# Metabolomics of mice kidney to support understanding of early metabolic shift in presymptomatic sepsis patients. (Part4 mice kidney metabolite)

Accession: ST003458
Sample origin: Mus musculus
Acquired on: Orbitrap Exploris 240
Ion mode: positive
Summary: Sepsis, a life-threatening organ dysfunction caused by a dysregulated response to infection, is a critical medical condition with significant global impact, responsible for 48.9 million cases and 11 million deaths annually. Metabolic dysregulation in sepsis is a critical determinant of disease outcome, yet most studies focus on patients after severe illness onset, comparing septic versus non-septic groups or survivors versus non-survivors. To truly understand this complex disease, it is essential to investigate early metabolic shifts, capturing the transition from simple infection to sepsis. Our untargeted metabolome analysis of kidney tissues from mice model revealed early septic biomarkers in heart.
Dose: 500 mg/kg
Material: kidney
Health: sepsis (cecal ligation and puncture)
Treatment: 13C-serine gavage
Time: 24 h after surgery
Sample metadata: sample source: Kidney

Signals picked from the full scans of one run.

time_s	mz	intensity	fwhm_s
387	805.473	5.3e5	3
387	474.329	4.9e5	3
387	317.147	4.8e5	3
387	653.866	4.1e5	3
387	474.511	3.8e5	3
387	701.911	3.8e5	3
387	474.260	3.5e5	3
387	504.260	3.4e5	2
387	407.229	3.3e5	3
387	703.381	3.2e5	3
387	843.797	3.1e5	3
387	393.250	2.4e5	3
387	584.345	2.4e5	3
387	559.649	2.3e5	3
387	545.293	1.8e5	3
387	560.334	1.6e5	3
387	430.209	1.6e5	3
387	318.203	1.4e5	5
387	216.123	1.4e6	3
387	202.107	1.3e6	3
387	324.189	1.2e6	5
387	272.090	1.1e6	3
387	281.150	1.0e6	3
387	564.343	5.9e5	3
387	202.180	5.6e5	3
387	645.713	4.8e5	3
387	613.331	4.6e5	3
387	528.291	4.3e5	3
387	423.761	4.1e5	3
387	728.363	4.0e5	3
387	557.324	3.8e5	3
387	531.806	3.0e5	3
387	456.270	3.0e5	3
387	686.390	2.4e5	3
387	81.070	1.9e5	3
387	537.659	1.6e5	3
387	625.328	1.4e5	3
388	687.378	1.2e6	3
388	458.588	9.2e5	3
388	694.343	4.9e5	3
